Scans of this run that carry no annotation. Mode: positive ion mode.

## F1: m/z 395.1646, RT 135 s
strong (>30%): 395.1641
medium (5-30%): 158.0910 175.0266 189.0426 191.9706 232.8659 241.0308 255.0372 263.0748 289.1002 291.8582 296.8524 301.9066 302.8116 308.9095 346.9994 365.8643 366.8671 370.8401 375.2008
weak (<5%): 181.0381 220.0963 234.0708 234.9603 292.9720 330.8695 335.2146 344.8424 347.1844 368.8664 375.9137 377.1209 378.0808 378.1579 393.1653 393.2709

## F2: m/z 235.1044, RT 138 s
strong (>30%): 235.1015
medium (5-30%): 160.0585 182.0725 204.0836
weak (<5%): 154.0576 167.0670 174.0832 175.0211 182.9384 191.0569 193.0685 198.9269 200.9194 205.0940 213.0823 216.9095 216.9413 216.9781 231.0563

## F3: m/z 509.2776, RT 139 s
strong (>30%): 183.0786
medium (5-30%): 161.0655 346.1742
weak (<5%): 184.0784 346.6788

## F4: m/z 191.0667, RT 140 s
strong (>30%): 191.0641
medium (5-30%): 84.9614 89.9446 138.0309 139.0512 158.0993 158.9719 160.9950 166.9905 167.0572 169.0571 173.0160 174.9769 178.9986
weak (<5%): 147.0365 154.9870 156.9709 161.0638

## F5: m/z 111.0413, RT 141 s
strong (>30%): 90.5255 98.5125 99.5296 109.0379
medium (5-30%): 89.5133 93.9548 97.0270 108.5375

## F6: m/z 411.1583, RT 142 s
strong (>30%): 139.0485 207.0559 278.1027 295.1291 321.1195 334.8786 336.8596 342.8633 365.1486 366.1612 370.8918 372.8835 381.0082 388.0302 388.8902 389.8253 390.8936 392.8526 394.9066 409.1865
medium (5-30%): 145.0195 180.9739 304.8818 331.3453 336.3708 341.8807 348.0106 348.8929 351.8666 354.8629 358.1982 367.1451 384.8774 391.9025 393.0504

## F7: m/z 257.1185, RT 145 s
strong (>30%): 257.1149
medium (5-30%): 145.0514 182.0743 204.0824 239.1487
weak (<5%): 116.0759 117.0381 133.0881 134.0899 147.0501 154.0642 157.1576 160.0595 167.0616 176.0409 176.0714 198.0805 212.9208 213.0852 219.0572 226.0792 226.0984 227.1993 235.1006 237.0710 238.0785 245.0638 251.0859

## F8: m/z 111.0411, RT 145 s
strong (>30%): 79.0193 88.0048 88.0209 94.0037 97.0293

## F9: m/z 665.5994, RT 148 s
strong (>30%): 205.0913
medium (5-30%): 183.0781 409.1758
weak (<5%): 161.0688 233.0711

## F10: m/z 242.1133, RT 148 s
strong (>30%): 242.1102
medium (5-30%): 167.0672 220.0971
weak (<5%): 97.0626 132.0432 154.0586 161.0631 163.0279 163.0462 176.0729 189.0479 189.0766 190.0778 191.0047 198.0827 198.1181 207.0511 211.0507 219.0539 219.0804 222.0926 224.9130 225.0625 232.8616 233.0704 237.0639

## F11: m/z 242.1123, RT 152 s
strong (>30%): 167.0647 242.1122
medium (5-30%): 145.0519 152.0608 154.0534 169.0645 174.0719 176.0697 189.0755 207.0542 220.0976
weak (<5%): 167.0408 168.0707 189.0434 194.9098 198.0793 205.0427 211.9186 212.9172 217.9684 221.9236 230.9271 234.0696

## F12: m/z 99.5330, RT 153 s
strong (>30%): 79.0190 88.0247 96.0129 97.0278
medium (5-30%): 80.9943 85.8776

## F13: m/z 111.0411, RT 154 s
strong (>30%): 79.0195 80.0176 87.0045 88.0264 111.0401

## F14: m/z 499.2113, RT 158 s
strong (>30%): 453.1988 454.2055
medium (5-30%): 189.0388 199.0626 233.0716 249.0838 277.1031 303.1139 306.1559 310.9254 321.1230 333.8576 366.1187 386.8781 391.1637 394.8031 396.2357 397.4471 405.3316 408.4041 414.4362 428.7974 428.8365 438.2789 441.1244 443.8088 449.2252 451.8128 452.4379 453.2732 453.4158 455.2346 464.8548 473.3333 485.2751 496.2475

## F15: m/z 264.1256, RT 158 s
strong (>30%): 264.1234
medium (5-30%): 145.0567 152.0593 167.0665 174.0733 189.0447 189.0777 211.0745 220.1015 242.1090
weak (<5%): 134.9756 157.0820 168.0410 174.9523 176.8963 181.8661 205.0125 215.0640 230.9234 246.9667 251.0699 259.0864

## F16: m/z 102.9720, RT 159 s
strong (>30%): 84.9609 102.9733
medium (5-30%): 88.0246 94.9888

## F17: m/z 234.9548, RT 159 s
strong (>30%): 216.9422 219.0569 234.9534
medium (5-30%): 134.9412 145.0118 146.9980 163.0229 167.0230 191.0322 191.0609 198.9313 198.9598 199.9382 200.9062 202.9534 207.0606 207.8084 209.9561 217.0913 225.0489 225.1346 233.0850
weak (<5%): 109.1036 176.8309 209.0247

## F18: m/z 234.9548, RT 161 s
strong (>30%): 137.0137 157.1097 159.9938 191.9421 200.9218 207.0189 207.0533 212.9532 216.9450 217.9411 219.0571 222.0826
medium (5-30%): 99.9882 163.0278 208.9298 210.9720 211.9691 211.9990 225.0683

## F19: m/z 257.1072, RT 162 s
strong (>30%): 160.0464 257.1042
medium (5-30%): 138.0343 179.0005 181.0509 182.0614 198.9188 199.0717 205.0149 214.9346 220.9343 223.0276 234.9509 235.0931 239.2365 239.9356 249.0392 252.9532
weak (<5%): 139.9609 149.9823 201.7804 222.1285

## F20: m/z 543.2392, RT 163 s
strong (>30%): 497.2292
medium (5-30%): 189.0450 207.0541 233.0684 249.1219 251.0794 277.0950 498.2250
weak (<5%): 259.0865 365.1518 428.8566 446.8604 453.2114 460.0963

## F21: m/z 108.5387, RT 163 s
strong (>30%): 98.5048 98.6274 99.5308

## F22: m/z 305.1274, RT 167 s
strong (>30%): 282.1227
medium (5-30%): 189.0424 207.0542 233.0719 234.0764 251.0855 263.1086 277.0959 284.1188 303.1495 305.1244
weak (<5%): 161.0118 191.0572 209.0659 210.0836 211.0731 213.9535 216.9721 236.0867 240.1458 278.0938 283.1191 286.1522

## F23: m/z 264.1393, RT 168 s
strong (>30%): 119.0321 131.0619 133.0860 140.0674 166.0770 188.0992 190.9969 191.0762 193.0647 207.0541 249.9108 264.1422
medium (5-30%): 89.0580 124.0752 131.0319 144.0680 151.1118 165.0613 177.1093 191.0364 195.1207 202.9453 207.0790 217.0963 219.0451 225.0641 229.9244 232.1010 237.0345 237.0640 247.1192 252.0594 253.9341 262.1330

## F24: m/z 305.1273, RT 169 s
strong (>30%): 158.1221 181.0510 189.0447 206.1143 207.0580 212.0585 233.0721 251.0853 267.9153 277.0950 277.9318 282.0838 282.1251 285.1399 303.1164 303.1589
medium (5-30%): 93.0703 130.9763 149.0250 155.1255 193.0616 211.0673 243.1280 250.9531 252.0913 253.0803 258.9134 275.1493 285.0143

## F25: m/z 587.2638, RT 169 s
strong (>30%): 541.2526
medium (5-30%): 83.0507 189.0438 190.0409 193.0480 233.0700 277.0953 320.8990 321.1231 322.1422 331.3033 355.1290 365.1583 395.8219 428.8771 452.8204 453.1971 467.7409 472.8323 484.4455 497.2258 506.2828 508.8512 513.7479 516.8079 532.2902 540.9865 541.3001 542.2442 542.2809 555.0756 566.7932
weak (<5%): 357.0555 491.8232 497.8138 584.8356

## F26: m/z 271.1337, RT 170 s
strong (>30%): 234.9516 252.9634 271.1320
medium (5-30%): 138.9663 152.1393 163.0261 168.9109 181.0642 188.9110 196.0948 198.9322 199.9333 212.9166 213.9357 216.9402 218.9073 227.0562 229.0350 230.9245 231.0491 233.8989 235.9489 236.9226 236.9585 246.9075 249.1259 249.9368 251.9109 252.9078 253.1185 253.9613 254.9533 255.0476 256.9253 261.9168
weak (<5%): 241.1007

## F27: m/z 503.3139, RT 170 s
strong (>30%): 133.0815 177.1086 247.0539 252.0394 252.9248 300.9016 316.8467 327.8929 330.2104 330.3696 333.3473 342.6753 354.9140 364.1980 390.8400 410.1109 413.8479 416.3243 425.0940 426.9955 438.8225 445.9870 465.1730 466.1438 470.7857 473.8192 477.8849 480.8518 482.9116 487.8291 493.9154 494.3092 497.2236 500.5435 501.2516 503.3141

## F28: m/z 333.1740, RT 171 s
strong (>30%): 333.1712
medium (5-30%): 127.0815 133.0892 175.0576 242.8923 254.0861 254.8936 276.9063 281.9041 290.8966 292.9142 294.9212 299.9024 301.9132 308.9049 308.9811 309.9030 312.9214 313.9316 331.1691 331.2279
weak (<5%): 166.9332 193.0739 238.8892 240.8886 243.1274 249.1038 263.1087 267.1669 280.9699 296.9140 303.8763 305.1276 306.8706 314.1663

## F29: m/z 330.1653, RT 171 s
strong (>30%): 330.1625
medium (5-30%): 155.0220 182.9936 183.0771 211.0861 212.9199 231.0588 242.1086 258.8965 276.9063 278.1008 279.0634 279.0965 286.1382 290.0884 290.8970 294.9133 296.1608 305.1336 306.1321 308.1500 312.9255 313.3266
weak (<5%): 149.0602 151.0351 180.1001 189.0064 196.0035 210.1117 233.0679 252.0793 296.9507 300.9165 307.1061 310.9351 313.2078

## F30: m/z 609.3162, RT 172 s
strong (>30%): 609.3096
medium (5-30%): 303.0443 327.8913 460.8048 508.2147
weak (<5%): 123.0119 151.0377 175.0503 233.0708 265.1671 276.0207 282.8729 304.0507 315.8545 316.8481 351.1673 378.0452 384.2961 388.8903 394.8700 397.8950 410.8514 425.8194 428.9077 433.0152 476.2209 476.2974 506.8234 526.7777 527.9339 528.9069 535.1470 544.9282 566.8033 585.7971 607.3585

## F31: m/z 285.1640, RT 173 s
strong (>30%): 89.0611 133.0894 283.1750
medium (5-30%): 90.0680 107.0731 122.0551 125.0606 131.0723 134.0889 144.0652 145.0503 151.1003 174.0835 175.0531 177.1096 181.0543 188.1058 191.8836 193.0621 208.9612 210.1151 212.9152 213.8593 217.0866 219.0785 221.1340 230.9234 239.1552 251.9419 257.0789 261.9136 263.1080 265.1205 268.8877 268.9273 269.0469

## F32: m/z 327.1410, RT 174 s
strong (>30%): 163.0336 233.0749 269.9171 290.8937 304.1306 307.0296 321.1211
medium (5-30%): 112.9910 124.0640 134.0864 151.0968 152.1053 182.1163 208.0521 233.8958 248.9347 249.1219 251.0833 252.0888 255.0394 263.1046 272.8792 275.9259 277.1001 288.0678 292.9677 303.1097 303.9062 307.2180 308.8958 308.9161 309.1028 310.2010 310.9037 310.9399 311.1811

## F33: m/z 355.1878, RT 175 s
strong (>30%): 355.1841
medium (5-30%): 252.8706
weak (<5%): 129.0525 134.0874 171.0396 189.0558 221.9264 223.0812 224.9860 227.0580 254.8714 263.1052 266.8734 272.8734 277.1046 290.8955 292.0424 296.1994 299.9081 305.1765 306.1697 308.9026 309.9243 320.8847 327.9136 332.1791 335.8841 336.9035 338.8680 338.9173 339.2926 347.2257 352.9289 353.1786 353.2291 353.6598

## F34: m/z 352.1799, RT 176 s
strong (>30%): 85.0281 102.0891 133.0849 134.0872 189.0411 196.0936 207.0530 215.0726 219.0756 224.9089 227.0297 233.0695 234.0773 242.1169 251.0815 263.0761 266.8433 277.0927 277.1226 279.8853 292.1852 297.8752 307.1040 318.1626 323.1200 328.6523 330.1616 344.1874 349.8578 350.1821

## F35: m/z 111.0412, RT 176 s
strong (>30%): 88.0228
medium (5-30%): 79.0167 82.0131 90.9449 91.0302 92.9829 97.0270 98.9740
weak (<5%): 99.0078

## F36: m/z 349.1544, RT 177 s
strong (>30%): 326.1474
medium (5-30%): 207.0540 233.0681 251.0819 277.0962 321.1251 326.6526 327.1465
weak (<5%): 163.0292 189.0460 225.0638 295.1066 303.1091

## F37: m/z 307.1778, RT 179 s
strong (>30%): 89.0602 133.0833 263.8828 305.1581
medium (5-30%): 137.0482 154.0734 171.0984 175.0945 177.1094 193.0669 193.0876 237.8632 242.9029 245.8506 254.8726 258.9025 261.8654 272.8777 275.0875 283.0890 283.1732 289.1313 290.1393 290.2090 291.1003 291.1225 294.9097 305.0523 305.1237

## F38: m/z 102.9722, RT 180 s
strong (>30%): 80.0186 84.9615 88.0236 97.0300 102.9693
medium (5-30%): 90.0214 100.0321

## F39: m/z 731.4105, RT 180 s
strong (>30%): 731.4056
weak (<5%): 130.1370 133.0831 307.1139 334.8506 411.3318 419.8340 429.4583 488.7991 537.1689 538.8648 548.7916 569.2692 586.2933 590.9799 597.3657 615.7916 618.2429 632.6755 654.7543 660.3554 666.2562 666.7415 676.7352 684.8584 693.8785 712.7501 727.4451 727.8143 729.7974

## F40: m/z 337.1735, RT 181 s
strong (>30%): 337.1701
medium (5-30%): 89.0613 133.0864 233.0685 251.0796 315.1573
weak (<5%): 152.0590 163.0273 166.0907 174.0735 175.0971 177.1137 183.0781 188.1044 189.0428 196.0853 205.0912 207.0530 218.0978 232.1338 239.1507 240.1092 262.1246 263.1245 277.0971 283.1727 292.9032 293.1437 303.1123 315.6565 316.1601 321.1251 329.1877 329.6919 330.6935

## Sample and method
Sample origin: Homo sapiens
Acquired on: maXis
Method: C18 reverse phase, ESI positive, maXis
Clinical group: healthy
Material: facial skin swab
Extract: ethanol-water 1:1
Project: Shiseido skin samples
Keywords: skin, beauty products
